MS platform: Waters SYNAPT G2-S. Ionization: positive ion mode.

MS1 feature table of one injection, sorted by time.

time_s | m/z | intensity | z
658 | 294.940 | 2.1e2 | -
658 | 341.266 | 1.9e2 | -
658 | 335.127 | 1.7e2 | -
658 | 247.115 | 1.7e2 | -
658 | 134.962 | 1.5e2 | -
658 | 233.080 | 1.4e2 | -
662 | 291.111 | 7.0e2 | -
662 | 105.954 | 4.8e2 | -
662 | 582.905 | 4.0e2 | -
662 | 201.073 | 2.9e2 | -
662 | 582.405 | 2.7e2 | -
662 | 274.173 | 2.1e2 | -
662 | 165.103 | 1.4e2 | -
662 | 134.071 | 1.4e2 | -
662 | 410.849 | 1.0e2 | -
662 | 156.043 | 9.9e1 | -
666 | 271.188 | 3.0e2 | -
666 | 462.864 | 2.2e2 | -
666 | 498.900 | 2.1e2 | -
666 | 210.193 | 2.0e2 | -
666 | 251.164 | 1.9e2 | -
666 | 132.513 | 1.5e2 | -
666 | 248.136 | 1.5e2 | -
666 | 314.083 | 1.3e2 | -
669 | 237.221 | 9.4e2 | -
669 | 245.103 | 6.0e2 | -
669 | 375.214 | 4.0e2 | -
669 | 182.058 | 3.9e2 | -
669 | 174.128 | 3.9e2 | -
669 | 174.938 | 3.5e2 | -
669 | 441.295 | 2.8e2 | -
669 | 718.830 | 2.1e2 | -
669 | 666.821 | 1.8e2 | -
673 | 106.950 | 5.0e2 | -
673 | 457.271 | 4.2e2 | -
673 | 301.144 | 2.6e2 | -
673 | 420.885 | 2.3e2 | -
673 | 582.863 | 2.1e2 | -
673 | 488.869 | 1.5e2 | -
677 | 229.083 | 2.2e2 | -
677 | 144.081 | 1.7e2 | -
677 | 354.284 | 1.7e2 | -
677 | 452.832 | 1.2e2 | -
681 | 611.417 | 3.8e2 | -
681 | 159.018 | 3.7e2 | -
681 | 136.047 | 1.9e2 | -
681 | 150.129 | 1.5e2 | -
681 | 220.145 | 1.4e2 | -
681 | 802.796 | 1.1e2 | -
681 | 175.131 | 9.4e1 | -
685 | 215.126 | 8.5e2 | -
685 | 184.890 | 3.6e2 | -
685 | 436.860 | 2.2e2 | -
685 | 175.017 | 2.2e2 | -
685 | 368.868 | 1.7e2 | -
685 | 786.824 | 1.4e2 | -
689 | 307.151 | 7.6e2 | 1
689 | 229.086 | 4.0e2 | -
689 | 347.183 | 3.0e2 | -
689 | 361.144 | 2.8e2 | -
689 | 247.167 | 2.1e2 | -
689 | 150.103 | 2.0e2 | -
689 | 650.847 | 1.9e2 | -
689 | 349.181 | 1.6e2 | -
689 | 259.065 | 1.3e2 | -
691 | 221.115 | 3.0e2 | -
691 | 566.887 | 2.6e2 | -
691 | 361.148 | 1.9e2 | -
691 | 179.107 | 1.8e2 | -
691 | 323.126 | 1.8e2 | -
691 | 279.155 | 1.8e2 | -
691 | 285.205 | 1.7e2 | -
693 | 273.147 | 4.1e2 | -
693 | 133.064 | 3.4e2 | -
693 | 332.331 | 3.1e2 | -
693 | 112.896 | 2.4e2 | -
693 | 194.117 | 2.3e2 | -
693 | 215.089 | 1.9e2 | -
693 | 151.123 | 1.6e2 | -
693 | 207.033 | 1.4e2 | -
693 | 217.122 | 1.3e2 | -
693 | 268.263 | 1.2e2 | -
693 | 160.098 | 9.4e1 | -
696 | 245.115 | 6.2e2 | -
696 | 137.107 | 3.0e2 | -
696 | 125.071 | 1.9e2 | -
696 | 231.142 | 1.9e2 | -
696 | 420.884 | 1.5e2 | -
696 | 176.119 | 1.5e2 | -
696 | 369.298 | 1.3e2 | -
696 | 245.141 | 1.2e2 | -
700 | 209.190 | 8.4e2 | -
700 | 123.092 | 4.6e2 | -
700 | 301.162 | 3.3e2 | -
700 | 530.846 | 1.8e2 | -
700 | 152.118 | 1.8e2 | -
700 | 343.294 | 1.6e2 | -
700 | 268.849 | 1.5e2 | -
700 | 329.156 | 8.1e1 | -
700 | 640.443 | 4.3e2 | -
700 | 360.243 | 3.2e2 | -
700 | 252.876 | 2.2e2 | -
700 | 259.116 | 1.7e2 | -
700 | 167.080 | 1.7e2 | -
700 | 258.277 | 1.7e2 | -
700 | 156.012 | 1.7e2 | -
703 | 313.078 | 1.1e3 | -
703 | 282.221 | 3.0e2 | -
703 | 277.176 | 2.0e2 | -
703 | 405.177 | 1.4e2 | -
703 | 108.080 | 1.2e2 | -
703 | 283.284 | 1.2e2 | -
703 | 168.112 | 1.0e2 | -
706 | 105.953 | 6.5e2 | -
706 | 446.888 | 5.4e2 | -
706 | 334.065 | 4.5e2 | -
706 | 514.872 | 2.3e2 | -
706 | 237.110 | 2.0e2 | -
706 | 285.130 | 1.7e2 | -
706 | 281.084 | 1.6e2 | -
710 | 255.120 | 1.8e2 | -
714 | 446.881 | 3.0e2 | -
714 | 331.211 | 2.0e2 | -
714 | 220.109 | 1.1e2 | -
718 | 261.108 | 2.1e2 | -
718 | 370.867 | 1.5e2 | -
721 | 162.102 | 3.5e2 | -
721 | 138.102 | 3.0e2 | -
721 | 786.831 | 2.0e2 | -
721 | 349.183 | 1.5e2 | -
721 | 201.109 | 8.9e1 | -
725 | 357.146 | 6.2e2 | 1
725 | 219.137 | 3.6e2 | -
725 | 436.859 | 2.5e2 | -
725 | 352.898 | 1.8e2 | -
728 | 158.965 | 4.1e2 | -
728 | 311.255 | 2.8e2 | -
728 | 187.094 | 1.6e2 | -
728 | 231.120 | 1.1e2 | -
728 | 343.174 | 1.1e2 | -
728 | 107.060 | 8.3e1 | -
731 | 231.146 | 4.5e2 | -
731 | 234.894 | 2.2e2 | -
731 | 413.269 | 2.0e2 | -
731 | 246.082 | 1.9e2 | -
731 | 175.133 | 1.5e2 | -
731 | 305.156 | 1.4e2 | -
734 | 237.184 | 3.5e2 | -
734 | 215.087 | 1.7e2 | -
734 | 149.107 | 1.6e2 | -
734 | 355.282 | 1.5e2 | -
736 | 631.111 | 8.6e2 | -
736 | 313.086 | 4.4e2 | -
736 | 265.255 | 3.6e2 | -
736 | 282.220 | 2.5e2 | -
736 | 313.234 | 2.3e2 | -
736 | 295.151 | 2.0e2 | -
736 | 405.172 | 1.8e2 | -
736 | 166.096 | 1.5e2 | -
736 | 259.064 | 1.4e2 | -
736 | 385.294 | 1.4e2 | -
736 | 441.108 | 1.3e2 | -
736 | 179.106 | 1.2e2 | -
739 | 282.279 | 6.3e2 | -
739 | 245.110 | 5.1e2 | -
739 | 247.117 | 3.5e2 | -
739 | 360.244 | 3.4e2 | -
739 | 238.224 | 1.9e2 | -
739 | 341.266 | 1.8e2 | -
739 | 140.069 | 1.8e2 | -
739 | 269.099 | 1.5e2 | -
739 | 349.027 | 1.3e2 | -
739 | 224.028 | 1.0e2 | -
742 | 291.111 | 6.5e2 | -
742 | 373.120 | 2.3e2 | -
742 | 361.150 | 2.3e2 | -
742 | 279.158 | 1.8e2 | -
742 | 189.047 | 1.7e2 | -
742 | 172.111 | 1.1e2 | -
746 | 225.043 | 3.1e2 | -
746 | 310.910 | 1.9e2 | -
746 | 504.844 | 1.6e2 | -
746 | 139.049 | 8.9e1 | -
749 | 123.056 | 2.5e2 | -
749 | 236.168 | 1.8e2 | -
749 | 268.264 | 1.7e2 | -
749 | 273.149 | 1.7e2 | -
753 | 230.248 | 2.8e2 | -
753 | 177.091 | 2.0e2 | -
753 | 354.283 | 1.9e2 | -
753 | 237.113 | 1.9e2 | -
753 | 498.900 | 1.7e2 | -
753 | 429.238 | 1.5e2 | -
753 | 550.626 | 1.5e2 | -
753 | 153.103 | 1.3e2 | -
753 | 377.120 | 1.3e2 | -
753 | 255.121 | 1.2e2 | -
753 | 373.219 | 9.2e1 | -
754 | 684.201 | 7.6e2 | 1
754 | 334.069 | 2.2e2 | -
